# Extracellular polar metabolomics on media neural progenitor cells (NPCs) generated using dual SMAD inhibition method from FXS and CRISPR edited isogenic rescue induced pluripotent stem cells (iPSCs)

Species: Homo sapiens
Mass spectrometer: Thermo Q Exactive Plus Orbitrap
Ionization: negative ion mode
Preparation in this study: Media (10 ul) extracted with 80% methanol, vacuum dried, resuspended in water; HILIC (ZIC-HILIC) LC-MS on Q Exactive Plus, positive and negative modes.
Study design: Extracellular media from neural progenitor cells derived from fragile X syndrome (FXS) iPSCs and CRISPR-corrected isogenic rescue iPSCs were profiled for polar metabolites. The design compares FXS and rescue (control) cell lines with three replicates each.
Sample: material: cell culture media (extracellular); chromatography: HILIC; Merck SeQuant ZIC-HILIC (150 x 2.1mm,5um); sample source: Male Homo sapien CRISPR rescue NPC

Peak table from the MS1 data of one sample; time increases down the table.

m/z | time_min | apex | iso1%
265.148 | 11.00 | 2.0e5 | -
474.843 | 11.00 | 1.2e5 | 35
485.134 | 11.00 | 1.1e5 | 26
504.858 | 11.00 | 6.2e4 | -
370.881 | 11.00 | 6.0e4 | -
488.924 | 11.00 | 5.5e4 | -
133.051 | 11.02 | 7.0e5 | -
108.019 | 11.02 | 6.7e5 | -
159.067 | 11.02 | 6.6e5 | -
186.078 | 11.02 | 5.8e5 | -
93.008 | 11.02 | 5.6e5 | -
150.066 | 11.02 | 5.4e5 | -
124.050 | 11.02 | 4.6e5 | -
189.077 | 11.02 | 4.3e5 | -
95.024 | 11.02 | 4.2e5 | -
162.066 | 11.02 | 4.2e5 | -
110.035 | 11.02 | 4.1e5 | -
202.073 | 11.02 | 3.9e5 | -
172.062 | 11.02 | 3.7e5 | -
94.992 | 11.02 | 3.2e5 | -
146.071 | 11.02 | 2.7e5 | -
158.046 | 11.02 | 2.6e5 | -
173.082 | 11.02 | 2.6e5 | -
123.019 | 11.02 | 2.5e5 | -
94.003 | 11.02 | 2.4e5 | -
150.030 | 11.02 | 2.3e5 | -
214.073 | 11.02 | 2.3e5 | -
201.078 | 11.02 | 2.3e5 | -
388.892 | 11.02 | 2.0e5 | 17
94.976 | 11.02 | 2.0e5 | -
191.057 | 11.02 | 2.0e5 | -
147.030 | 11.02 | 1.9e5 | -
108.055 | 11.02 | 1.9e5 | -
185.082 | 11.02 | 1.9e5 | -
210.078 | 11.02 | 1.9e5 | -
213.089 | 11.02 | 1.8e5 | -
138.030 | 11.02 | 1.7e5 | -
189.040 | 11.02 | 1.6e5 | -
158.071 | 11.02 | 1.4e5 | -
205.072 | 11.02 | 1.3e5 | -
162.077 | 11.02 | 1.3e5 | -
212.094 | 11.02 | 1.3e5 | -
110.043 | 11.02 | 1.2e5 | -
226.073 | 11.02 | 1.1e5 | -
396.865 | 11.02 | 1.1e5 | 32
165.077 | 11.02 | 1.1e5 | -
162.030 | 11.02 | 1.1e5 | -
204.088 | 11.02 | 1.1e5 | -
255.100 | 11.02 | 1.0e5 | -
84.019 | 11.02 | 1.0e5 | -
499.150 | 11.02 | 9.9e4 | 26
230.104 | 11.02 | 9.8e4 | -
232.084 | 11.02 | 9.2e4 | -
223.073 | 11.02 | 8.6e4 | -
95.060 | 11.02 | 7.9e4 | -
109.941 | 11.02 | 7.9e4 | -
167.057 | 11.02 | 7.7e4 | -
78.973 | 11.02 | 7.1e4 | -
224.094 | 11.02 | 7.1e4 | -
267.100 | 11.02 | 7.1e4 | -
215.093 | 11.02 | 6.9e4 | -
258.921 | 11.02 | 6.8e4 | -
117.055 | 11.02 | 6.5e4 | -
195.051 | 11.02 | 6.3e4 | -
111.044 | 11.02 | 6.3e4 | -
170.081 | 11.02 | 5.7e4 | -
562.858 | 11.03 | 3.7e5 | 30
466.869 | 11.03 | 1.8e5 | 24
640.835 | 11.03 | 1.2e5 | 40
622.824 | 11.03 | 6.3e4 | 27
210.931 | 11.05 | 3.5e5 | -
124.006 | 11.05 | 1.3e5 | -
411.090 | 11.05 | 1.2e5 | -
103.002 | 11.05 | 1.1e5 | -
544.847 | 11.05 | 1.1e5 | 38
154.050 | 11.05 | 5.4e4 | -
430.836 | 11.05 | 9.4e4 | -
427.136 | 11.07 | 6.9e4 | 17
286.912 | 11.07 | 4.1e5 | -
172.949 | 11.12 | 1.2e5 | -
123.901 | 11.12 | 7.1e4 | -
157.013 | 11.12 | 6.4e4 | -
294.889 | 11.14 | 2.8e5 | -
104.034 | 11.14 | 8.7e4 | -
366.886 | 11.14 | 5.6e4 | 15
370.869 | 11.17 | 4.5e5 | 28
288.909 | 11.17 | 1.8e5 | -
287.912 | 11.17 | 7.5e4 | -
162.030 | 11.17 | 7.5e4 | -
281.108 | 11.17 | 7.1e4 | -
203.057 | 11.17 | 7.1e4 | -
274.880 | 11.17 | 6.4e4 | -
156.954 | 11.19 | 6.8e4 | -
312.899 | 11.21 | 2.0e5 | -
175.024 | 11.21 | 1.3e5 | -
172.965 | 11.21 | 1.2e5 | -
212.937 | 11.21 | 5.7e4 | -
194.939 | 11.24 | 3.2e5 | -
172.969 | 11.24 | 1.4e5 | -
162.959 | 11.24 | 9.9e4 | -
